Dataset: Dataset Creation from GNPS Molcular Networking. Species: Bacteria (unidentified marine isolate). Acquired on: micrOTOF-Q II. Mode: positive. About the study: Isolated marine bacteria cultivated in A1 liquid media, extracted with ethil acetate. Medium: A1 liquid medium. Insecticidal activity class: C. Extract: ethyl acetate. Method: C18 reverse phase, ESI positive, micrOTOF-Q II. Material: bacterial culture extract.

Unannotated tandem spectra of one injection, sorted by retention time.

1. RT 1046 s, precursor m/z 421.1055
303.0620/100; 421.1074/46; 91.0489/42; 371.2581/39; 304.0671/18; 353.2471/14; 369.2426/10; 305.0603/8; 107.9910/7; 92.0573/6; 351.2290/6; 387.2628/5; 119.0842/5; 335.2373/4; 370.2317/3; 405.2411/3; 419.1492/3; 290.0873/3; 110.0076/3; 419.3812/3; 226.0302/3; 385.2282/3

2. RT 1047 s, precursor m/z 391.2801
355.2661/100; 327.2708/69; 341.2461/59; 373.2731/58; 356.2608/47; 371.2605/45; 337.2461/40; 309.2615/35; 323.2363/30; 353.2424/28; 374.2757/27; 372.2661/19; 107.0799/17; 338.2515/14; 119.0857/14; 115.0558/13; 133.0990/13; 328.2957/12; 335.2216/11; 91.0470/11; 109.0991/10; 339.2625/9

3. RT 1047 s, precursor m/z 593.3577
557.3386/100; 539.3170/88; 575.3288/88; 335.2213/79; 558.3275/50; 337.2532/45; 559.3116/44; 591.3472/43; 590.3414/42; 353.2430/38; 524.2831/38; 371.2502/37; 577.3406/34; 429.1839/33; 561.2451/32; 537.2712/31; 388.2237/30; 389.2895/30; 560.3064/29; 576.3403/29; 303.1317/28; 372.2665/28

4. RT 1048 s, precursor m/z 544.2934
542.2845/100; 470.2954/71; 117.0871/58; 526.3444/57; 416.1496/48; 493.2525/44; 431.1908/43; 126.0327/43; 529.2043/40; 429.2625/40; 488.2917/38; 471.2849/36; 380.2949/35; 338.2444/34; 529.3150/34; 452.1899/34; 309.1024/32; 451.1276/32; 490.3036/32; 296.0782/32; 335.2901/32; 507.3872/32

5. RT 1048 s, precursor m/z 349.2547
302.2407/100; 332.1061/94; 279.2220/90; 288.1786/82; 145.0505/72; 287.2009/72; 162.0445/70; 119.0669/66; 116.0422/64; 125.1605/64; 211.1970/64; 282.1133/64; 91.0530/60; 277.0681/60; 290.0613/54; 280.1842/49; 333.1942/49; 331.1494/46; 295.2325/45; 276.0475/43; 292.2210/43; 95.0095/36

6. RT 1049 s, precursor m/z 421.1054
303.0645/100; 421.1075/57; 91.0499/52; 107.9899/21; 371.2533/17; 304.0656/16; 305.0634/13; 286.0376/7; 92.0553/7; 130.0638/7; 353.2495/5; 105.0701/5; 351.2418/2; 369.2548/2; 109.9903/2; 131.0683/2; 370.2694/2

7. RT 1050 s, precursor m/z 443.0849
443.0826/100; 105.0674/8; 282.0175/8; 399.0954/6; 353.0767/6; 441.2720/6; 407.1893/5; 345.2552/5; 119.0624/5; 317.1112/4; 378.0523/4; 426.1969/4; 91.0521/4; 370.2537/4; 379.2783/4; 313.1130/4; 321.1128/4; 390.2542/4; 106.0778/4; 228.0758/4; 440.6866/4; 107.0633/3

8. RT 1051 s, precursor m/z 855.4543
452.3287/100; 421.1039/36; 444.2877/29; 381.2874/27; 511.2425/25; 443.2879/25; 463.2389/24; 404.1671/23; 676.3821/23; 447.2210/21; 449.2674/21; 467.2741/21; 450.3114/20; 453.2531/20; 733.0380/19; 448.1652/19; 675.3762/19; 146.1065/18; 386.6571/17; 535.2119/17; 445.0550/16; 612.3434/16

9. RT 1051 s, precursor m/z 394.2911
341.2435/100; 323.2377/69; 392.1473/38; 342.2619/32; 343.2552/30; 257.0730/30; 359.2393/23; 392.3253/18; 357.2743/17; 294.1012/14; 362.2686/11; 380.2951/11; 266.1677/11; 337.0665/11; 291.0998/11; 295.2174/10; 108.0407/10; 297.2190/10; 305.2218/10; 324.2380/10; 100.0351/10; 131.0789/10

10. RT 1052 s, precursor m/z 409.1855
266.1293/100; 357.2809/43; 294.1293/40; 355.2621/22; 267.1335/15; 358.2847/11; 105.0639/8; 373.2903/7; 131.0828/5; 394.3118/5; 372.2829/5; 337.2675/5; 391.2834/5; 392.2680/5; 185.0855/5; 356.2644/5; 295.1256/4; 354.2607/4; 107.0749/4; 117.0650/4; 353.2345/4; 273.1130/4

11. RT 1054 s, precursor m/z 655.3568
637.3275/100; 409.1803/98; 639.3193/64; 653.4167/63; 317.2032/53; 620.3580/53; 395.2934/51; 601.4497/51; 611.3341/47; 371.3113/46; 420.7772/44; 276.2247/43; 289.2126/43; 626.3254/43; 355.0252/42; 379.2519/42; 385.2798/42; 387.0613/42; 399.2354/42; 119.0929/41; 130.0264/40; 296.1039/40

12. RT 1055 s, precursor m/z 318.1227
318.1218/100; 272.1190/12; 316.3182/7; 274.1288/4; 273.1263/4; 316.1140/3; 271.1091/3; 103.0513/2; 300.2882/1; 283.2715/1; 105.0667/1; 116.0635/1; 130.0711/1; 275.1021/1; 91.0479/1; 258.1235/1; 257.0984/1; 118.0542/1; 277.0919/1; 300.1103/1; 276.0783/1; 59.9609/1

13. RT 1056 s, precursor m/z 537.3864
484.3398/100; 355.2657/96; 466.3309/94; 502.3548/69; 520.3572/55; 335.2385/52; 356.2630/48; 485.3229/48; 503.3461/40; 486.3314/37; 483.2785/31; 468.3417/31; 371.2600/23; 353.2461/22; 119.0847/18; 521.3574/17; 373.2783/16; 487.3419/15; 105.0658/14; 467.3213/14; 504.3534/13; 522.3711/13

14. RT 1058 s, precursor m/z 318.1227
318.1229/100; 272.1153/13; 273.1189/4; 271.1047/4; 274.1254/3; 316.1119/1; 257.0876/1; 258.1012/1; 116.0450/1; 103.0515/1; 316.3288/1; 117.0620/1; 270.1059/1; 246.1113/1; 302.0878/1; 256.0872/1; 232.0938/1; 275.1333/1; 247.1136/1; 91.0509/1

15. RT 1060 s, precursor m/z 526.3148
526.3137/100; 353.2507/18; 473.2910/11; 371.2557/11; 471.3248/9; 469.3441/7; 335.2422/6; 355.2632/5; 105.0662/4; 524.3172/4; 372.2679/4; 453.2948/4; 488.3245/4; 357.2864/4; 474.2948/4; 107.0833/3; 509.3091/3; 389.2627/3; 489.3264/3; 470.3318/3; 491.2898/3; 308.1423/2

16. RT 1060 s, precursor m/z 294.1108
130.0645/100; 91.0489/56; 103.0523/26; 118.0682/20; 131.0667/11; 119.0670/10; 176.0831/8; 106.0645/7; 268.0615/7; 105.0655/7; 96.1006/6; 100.0464/6; 133.9700/6; 158.0749/6; 157.0954/6; 144.0612/5; 109.0117/5; 292.2764/5; 276.1592/5; 125.0990/5; 107.0775/4; 282.0488/4

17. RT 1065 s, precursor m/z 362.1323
360.3411/100; 95.0854/99; 360.0988/85; 273.1504/81; 295.1223/78; 289.0360/77; 327.2087/64; 279.0789/54; 91.0585/53; 143.0690/53; 289.2180/53; 128.0461/51; 133.0967/51; 92.0566/49; 264.1614/49; 303.1154/49; 336.1398/49; 293.2062/48; 312.0570/47; 135.1004/46; 332.0786/46; 105.0639/44

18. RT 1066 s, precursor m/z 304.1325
304.1302/100; 117.0670/18; 143.0741/16; 115.0533/12; 287.2134/8; 109.0998/7; 302.1039/7; 256.9132/6; 137.0666/6; 297.1637/5; 287.0963/5; 88.0625/5; 269.1856/4; 288.1945/4; 107.0774/4; 261.0827/4; 158.1265/4; 289.0755/3; 173.0814/3; 119.0769/3; 284.2467/3; 118.0763/3

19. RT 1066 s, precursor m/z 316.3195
316.3177/100; 300.0494/10; 272.1199/9; 106.0815/8; 298.1790/5; 284.0960/4; 299.1722/3; 257.1227/3; 302.1211/3; 121.0631/2; 159.0626/2; 141.9706/2; 254.0667/2; 285.0807/2; 95.0814/2; 105.0727/2; 131.0797/2; 262.2158/2; 303.0861/2; 301.0828/2; 314.7902/2; 271.1250/2

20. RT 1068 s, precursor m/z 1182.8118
389.2669/100; 777.5294/57; 778.5303/27; 390.2701/24; 411.2495/13; 779.5339/9; 799.5089/8; 391.2716/5; 371.2581/4; 780.5364/2; 452.2771/2

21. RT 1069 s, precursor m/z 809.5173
389.2709/100; 390.2711/54; 371.2541/27; 353.2450/14; 424.3051/11; 407.2038/11; 423.2705/10; 391.2808/8; 335.2350/7; 372.2620/7; 422.2961/5; 97.0602/5; 355.2417/5; 403.2388/5; 313.2064/5; 307.1993/5; 109.0614/4; 354.2542/4; 438.2788/4; 422.1494/4; 423.7396/4; 317.2251/3

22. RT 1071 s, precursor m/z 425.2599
371.2557/100; 372.2597/27; 353.2441/26; 355.2687/18; 397.2729/17; 407.2586/14; 425.2536/12; 354.2416/10; 373.2782/8; 356.2602/7; 335.2268/6; 409.2637/5; 388.2388/5; 283.1997/4; 121.0623/4; 155.1067/4; 370.2679/4; 145.1018/3; 119.0802/3; 391.2562/3; 95.0447/3; 289.1331/3

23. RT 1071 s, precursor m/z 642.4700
642.4720/100; 640.3510/9; 621.3120/9; 371.2566/6; 267.0788/6; 623.3665/6; 353.2334/6; 121.0951/5; 639.3519/5; 389.2664/5; 622.3350/5; 605.3303/4; 356.2721/4; 313.0856/4; 137.0376/4; 98.0994/3; 457.2437/3; 294.1188/3; 357.1306/3; 624.3397/3; 380.3413/3; 309.2311/3

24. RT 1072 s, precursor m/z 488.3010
355.2603/100; 373.2723/31; 488.3071/26; 356.2696/24; 486.3002/10; 105.0654/10; 425.2893/7; 330.1096/6; 371.2599/6; 470.3219/6; 119.0806/5; 375.1217/5; 91.0512/5; 427.2126/4; 374.2832/4; 125.0932/4; 398.1506/4; 336.2428/4; 436.2666/4; 101.0398/4; 357.2439/3; 441.1308/3

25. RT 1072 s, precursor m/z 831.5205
425.2610/100; 426.2831/57; 389.2708/45; 390.2655/36; 424.3024/30; 445.2812/29; 371.2405/24; 397.2904/21; 443.2987/19; 372.2631/16; 442.3016/15; 336.2355/14; 407.2600/11; 414.3080/11; 425.3835/11; 408.2625/10; 304.1935/10; 391.1989/10; 444.2260/10; 455.0512/10; 427.2760/9; 440.2984/9

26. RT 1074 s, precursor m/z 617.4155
563.3867/100; 581.3905/48; 564.3913/38; 337.2491/25; 582.3829/19; 319.2396/18; 371.2498/14; 599.3896/13; 580.3973/13; 565.3707/11; 338.2420/10; 481.2236/10; 615.3361/9; 482.3211/9; 615.5569/8; 601.3271/8; 340.2549/7; 133.1081/6; 269.1862/6; 279.2055/6; 111.0789/6; 343.0584/6

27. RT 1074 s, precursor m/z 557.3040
385.2366/100; 367.2214/42; 386.2411/23; 368.2272/16; 349.2177/14; 502.3247/13; 557.2975/9; 371.2589/9; 489.3065/9; 425.1833/7; 523.3641/6; 485.3340/6; 389.2715/6; 525.3237/5; 555.3537/5; 91.0505/5; 503.3220/5; 541.3729/5; 97.0628/5; 538.3020/5; 123.0815/4; 337.2524/4

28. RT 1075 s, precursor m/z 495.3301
353.2484/100; 371.2547/73; 441.2967/37; 442.2935/31; 443.2926/30; 372.2554/21; 445.2922/21; 355.2453/18; 478.1897/16; 427.2918/15; 413.2497/15; 460.3138/14; 459.3235/14; 274.0910/13; 425.2963/13; 436.0767/13; 322.0545/12; 424.2761/12; 493.3393/12; 336.2462/11; 405.2468/10; 265.1677/10

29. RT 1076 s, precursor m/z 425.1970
130.0640/100; 296.1376/66; 371.2559/37; 425.1983/19; 297.1423/14; 353.2481/12; 131.0699/10; 372.2553/9; 355.2589/8; 373.2698/6; 105.0638/4; 294.1254/4; 370.2380/3; 335.2346/3; 271.1290/3; 388.2658/3; 268.1356/2; 407.2843/2; 397.2762/2

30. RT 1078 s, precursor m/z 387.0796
387.0852/100; 371.2636/88; 353.2556/59; 130.0682/39; 369.2525/33; 351.2387/29; 268.2625/29; 335.2392/17; 341.2298/16; 353.0785/15; 369.0803/14; 367.2260/14; 105.0729/13; 328.0685/13; 317.2214/12; 271.1975/12; 109.0624/11; 103.0591/11; 370.2829/10; 116.0561/9; 283.0941/9; 119.0869/9

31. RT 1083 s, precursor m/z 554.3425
394.3021/100; 518.3306/81; 519.3248/73; 355.2608/68; 540.2852/64; 335.2377/61; 536.3463/61; 323.2531/58; 501.3025/56; 537.3361/46; 502.3204/41; 105.0644/40; 120.0753/38; 353.2493/37; 520.3262/36; 371.2453/35; 339.2752/35; 517.3120/33; 535.3347/33; 551.3438/32; 115.0676/29; 372.2577/27

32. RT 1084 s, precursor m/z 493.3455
493.3403/100; 357.2755/87; 353.2431/41; 443.2699/40; 371.2569/35; 355.2552/26; 130.0373/24; 459.3080/24; 356.2498/19; 358.2817/15; 105.0735/11; 491.2763/11; 460.3102/10; 337.2540/10; 457.3288/9; 109.1103/9; 456.3558/9; 335.2213/9; 354.2552/8; 351.1406/8; 311.2004/7; 400.1463/7

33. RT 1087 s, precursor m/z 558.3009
558.3029/100; 540.2939/6; 556.2908/5; 442.2201/4; 541.3157/4; 556.4025/4; 385.2303/3; 524.3321/3; 539.3781/3; 291.2181/2; 278.0901/2; 555.3183/2; 503.3323/2; 505.3149/2; 522.2705/2; 321.2575/2; 521.3401/2; 115.0666/2; 355.2608/2; 93.0649/2; 117.0920/2; 507.3001/2

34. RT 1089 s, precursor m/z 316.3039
106.0872/100; 255.2335/73; 289.0719/27; 256.2299/27; 95.0851/15; 94.9537/13; 115.0728/12; 314.3213/12; 109.0681/11; 119.0873/11; 100.0752/11; 290.0765/11; 301.2295/10; 314.6772/10; 314.7601/10; 254.0786/10; 298.2960/10; 299.3136/10; 310.0248/9; 88.0682/9; 272.1119/9; 296.2816/9

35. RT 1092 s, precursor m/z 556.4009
357.2758/100; 474.2950/99; 521.3492/94; 501.3101/88; 554.3181/85; 291.2041/78; 520.3427/71; 456.2884/71; 272.2984/64; 115.0715/55; 536.3379/53; 374.2796/49; 537.3382/47; 522.3321/45; 107.0863/45; 349.2596/44; 367.2011/44; 539.3617/44; 271.1685/42; 282.1022/41; 279.0943/40; 321.2506/40

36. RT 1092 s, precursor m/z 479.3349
429.2992/100; 426.2947/99; 444.3121/92; 443.3207/72; 427.3123/46; 353.2480/42; 425.3051/24; 335.2234/22; 409.3058/18; 281.1181/16; 428.3017/15; 460.3072/14; 445.3122/13; 370.2746/12; 364.1000/11; 149.0999/11; 259.1231/11; 446.2250/11; 267.1987/11; 269.2049/11; 121.0911/11; 471.6997/10

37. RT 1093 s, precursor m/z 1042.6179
1042.6315/100; 649.3690/21; 371.2382/14; 580.2952/14; 399.2701/14; 475.2708/13; 515.2824/13; 630.2376/13; 403.2382/12; 375.2082/12; 361.1968/12; 561.3523/11; 541.3204/11; 410.1914/11; 515.1720/11; 883.5045/10; 293.0983/10; 484.2902/10; 415.2824/10; 427.2458/9; 637.3335/9; 648.2249/9

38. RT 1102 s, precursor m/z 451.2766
451.2760/100; 401.2647/12; 353.2503/8; 383.2642/5; 449.2034/4; 106.0721/4; 365.2467/4; 379.2506/4; 417.2624/4; 413.2628/3; 435.2779/3; 355.2417/3; 250.1455/3; 280.1663/3; 272.0666/3; 281.1906/3; 349.2558/2; 96.0777/2; 181.0877/2; 351.2274/2; 421.2346/2; 431.2836/2

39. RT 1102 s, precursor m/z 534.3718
498.3521/100; 534.3752/87; 335.2364/78; 480.3474/34; 499.3533/30; 516.3683/19; 532.3569/14; 481.3545/13; 517.3708/13; 482.3571/12; 336.2468/11; 500.3632/10; 353.2437/10; 128.1005/9; 531.3544/8; 337.2471/7; 317.2272/6; 146.1155/6; 355.2637/6; 371.2487/6; 104.1036/5; 119.0818/5

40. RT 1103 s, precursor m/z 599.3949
546.3179/100; 564.3160/75; 371.2595/69; 335.2275/54; 565.3343/49; 597.3279/49; 353.2562/46; 596.3212/42; 130.0653/39; 289.1975/38; 123.0759/36; 312.1909/36; 582.3374/36; 534.3350/36; 583.3159/36; 101.0651/35; 334.2096/31; 458.1095/31; 309.2187/30; 313.2217/28; 590.8740/28; 372.2452/27

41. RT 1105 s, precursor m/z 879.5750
451.2769/100; 452.2860/98; 453.2848/61; 455.3025/15; 454.2832/9; 411.2950/8; 413.2832/7; 457.1890/7; 506.1024/7; 312.1330/5; 122.0616/5; 455.0729/5; 489.2556/5; 490.2232/5; 324.1682/4; 603.1420/4; 547.2249/4; 383.2625/4; 437.1807/4; 641.7899/4; 803.5006/4; 308.1403/4

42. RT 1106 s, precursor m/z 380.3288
380.3309/100; 98.0928/13; 364.3034/2; 99.0961/1; 378.3165/1; 126.1254/1; 105.0660/1; 365.3086/1

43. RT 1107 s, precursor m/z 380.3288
380.3302/100; 98.0930/13; 364.2999/2; 378.3146/1; 99.0967/1; 109.1034/1; 126.1256/1; 133.0972/1

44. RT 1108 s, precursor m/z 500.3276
482.3260/100; 108.0439/69; 483.3270/56; 357.2822/34; 110.0606/33; 355.2700/26; 484.1429/22; 126.0498/21; 358.2764/19; 119.0889/17; 411.2386/17; 397.2445/15; 105.0498/14; 427.2720/14; 429.2302/14; 93.0631/13; 465.3300/13; 275.0703/13; 464.3102/13; 445.2879/13; 497.3138/12; 498.3119/12

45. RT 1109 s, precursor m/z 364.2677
115.0730/100; 362.1636/74; 105.0680/61; 346.1278/60; 330.2498/52; 343.8689/45; 293.1432/38; 305.1234/37; 121.0872/36; 148.0859/35; 261.0541/34; 347.2383/33; 318.1377/32; 99.0777/32; 147.1141/32; 304.1978/32; 342.0815/31; 173.1240/29; 331.0696/29; 345.1217/28; 349.2176/28; 283.0826/27

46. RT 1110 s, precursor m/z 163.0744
105.0644/100; 103.0471/43; 102.0507/27; 115.9849/21

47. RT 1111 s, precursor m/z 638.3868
638.3784/100; 429.2568/5; 600.3798/4; 91.0522/4; 623.4279/4; 408.2971/4; 617.3710/4; 105.0629/3; 618.3607/3; 636.3641/3; 317.0963/3; 353.2403/3; 582.3031/3; 343.1862/3; 601.3312/3; 471.1028/3; 477.2474/3; 503.3128/3; 523.3055/3; 585.3251/3; 543.1999/3; 293.1714/3

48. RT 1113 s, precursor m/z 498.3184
110.0579/100; 498.3233/98; 353.1320/16; 482.3310/16; 443.2862/8; 427.3181/6; 464.3379/6; 130.0428/5; 480.3065/5; 111.0633/5; 252.0767/4; 285.1452/4; 462.3033/4; 496.2940/4; 466.2371/4; 467.1232/4; 354.1417/4; 353.2361/3; 444.2995/3; 447.3329/3; 445.3331/3; 109.0392/3

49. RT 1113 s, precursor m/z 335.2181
317.2125/100; 299.1997/52; 96.0410/36; 281.1794/25; 318.2150/23; 300.1940/21; 107.0401/17; 301.1976/10; 91.0488/10; 105.0362/10; 103.0520/9; 97.0604/9; 129.0620/8; 119.0733/8; 167.0872/8; 264.1730/8; 303.0804/8; 109.0395/7; 121.0954/6; 135.0729/6; 298.1857/6; 318.3511/6

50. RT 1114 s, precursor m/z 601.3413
371.2491/100; 601.3481/61; 599.3416/54; 113.0307/30; 99.0409/27; 397.2131/24; 105.0681/22; 365.2262/21; 551.3555/20; 568.2997/20; 336.0989/20; 585.3269/18; 131.0670/18; 373.2720/17; 122.0627/16; 135.0706/16; 226.1771/16; 293.1142/16; 467.2467/16; 549.2844/16; 583.3295/16; 464.2521/15

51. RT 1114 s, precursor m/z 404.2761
387.2485/100; 369.2452/53; 388.2534/33; 351.2269/29; 371.2550/9; 91.0501/8; 342.2464/8; 353.2284/8; 327.2425/8; 293.1238/8; 402.1789/8; 117.0684/7; 388.1055/7; 352.2705/7; 370.2495/7; 343.2389/7; 105.0592/7; 352.1305/7; 167.0720/6; 254.0646/6; 261.2436/6; 145.0614/6

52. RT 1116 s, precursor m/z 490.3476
454.3307/100; 455.3365/28; 343.0527/12; 472.3363/12; 105.0619/11; 452.3041/11; 107.0814/10; 470.3474/9; 453.2935/8; 488.3041/8; 344.0641/7; 439.2968/7; 354.1032/6; 355.2548/6; 456.3635/6; 438.2704/6; 96.0414/6; 351.2203/5; 360.2261/5; 160.0666/5; 357.3027/4; 297.2357/4

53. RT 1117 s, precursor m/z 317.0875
289.0971/100; 271.0880/59; 290.1027/9; 291.1091/9; 147.1183/9; 272.0902/9; 253.0839/8; 297.3024/8; 315.2176/7; 250.1835/5; 294.1930/5; 299.0865/5; 117.0979/4; 134.0860/4; 193.1374/4; 252.0672/4; 118.0247/4; 94.0335/4; 95.0295/4; 259.1326/4; 263.1496/4; 312.1195/4

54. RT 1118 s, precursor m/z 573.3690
573.3710/100; 571.3487/35; 181.0757/13; 117.0690/11; 363.2092/10; 571.4861/10; 521.3733/7; 335.2304/7; 304.1200/7; 425.3982/5; 370.2619/5; 347.1649/5; 373.2723/5; 558.2160/5; 539.3386/5; 554.3023/5; 540.2583/5; 552.3898/5; 119.0848/5; 299.1614/5; 427.2604/5; 491.2237/5

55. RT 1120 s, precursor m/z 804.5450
414.2675/100; 413.2645/84; 415.2718/30; 804.5430/9; 455.2947/8; 454.2923/7; 416.2755/5; 456.3018/2; 417.2162/2

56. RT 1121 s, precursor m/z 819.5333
429.2543/100; 430.2561/67; 431.2496/19; 433.1891/7; 413.2552/7; 432.1904/3; 414.2730/2

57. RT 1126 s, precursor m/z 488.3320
470.3256/100; 471.3273/25; 452.3119/10; 355.2665/7; 438.3076/7; 337.2458/6; 472.3329/6; 105.0738/5; 116.0647/3; 159.1134/3; 420.2766/3; 454.3093/3; 319.2415/2; 98.0564/2; 353.2544/2; 295.2093/2

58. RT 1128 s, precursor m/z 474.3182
438.3003/100; 420.2891/43; 439.3037/37; 353.2453/19; 421.2892/16; 301.2213/12; 402.2826/11; 105.0678/10; 474.3127/8; 335.2323/7; 440.3050/6; 302.2088/6; 107.0841/5; 119.0778/5; 317.2275/4; 131.0866/4; 91.0488/4; 95.0823/4; 419.2768/3; 93.0740/3; 118.0417/2; 108.0857/2

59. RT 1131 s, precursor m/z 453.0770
91.0496/100; 335.0341/71; 453.0779/66; 109.0026/38; 92.0556/21; 104.0554/18; 337.0299/18; 413.2683/14; 373.2618/10; 336.0504/9; 107.9891/9; 91.9670/9; 318.0180/8; 355.2711/8; 118.0390/7; 351.1167/7; 381.3069/7; 110.9949/6; 106.0695/5; 356.2661/5; 399.3070/5; 95.0832/5

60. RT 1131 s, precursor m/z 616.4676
599.4361/100; 616.4597/90; 117.0891/39; 543.2684/34; 614.3366/34; 291.2153/32; 600.4352/30; 349.2544/21; 562.2982/16; 108.0430/15; 367.2585/14; 309.2341/13; 381.2164/12; 373.2544/12; 399.3247/11; 292.2148/10; 430.1783/10; 581.3100/10; 598.3721/10; 371.3509/10; 425.2948/10; 294.1175/9

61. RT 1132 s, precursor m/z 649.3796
595.3503/100; 613.3634/93; 614.3628/48; 596.3574/36; 649.3711/35; 631.3752/28; 120.0785/27; 335.2334/21; 632.3740/15; 597.3610/13; 615.3825/7; 353.2478/6; 543.3207/4; 513.2726/4; 121.0897/4; 317.2241/3; 633.3657/3; 336.2396/3; 647.3011/2; 105.0640/2; 95.0803/2

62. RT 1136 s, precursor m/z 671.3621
671.3661/100; 669.3705/7; 653.3320/5; 266.1013/5; 369.2493/5; 657.2574/4; 283.2140/4; 333.2103/4; 633.3754/4; 635.3591/4; 371.2735/4; 655.4136/4; 282.1280/3; 422.2272/3; 289.1244/3; 286.0608/3; 318.1524/3; 445.3101/3; 651.3893/3; 181.0922/3; 427.3012/3; 429.2947/3

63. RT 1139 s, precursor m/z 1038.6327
1038.6382/100; 575.3290/17; 470.2723/16; 440.2938/15; 578.3624/14; 592.2794/14; 612.3917/13; 574.3040/13; 465.1157/13; 439.2543/12; 649.3701/12; 590.3269/11; 557.2942/11; 601.2791/11; 556.2996/10; 591.1688/10; 300.1739/10; 589.3160/10; 371.2343/10; 413.2790/9; 576.2730/9; 664.3968/9
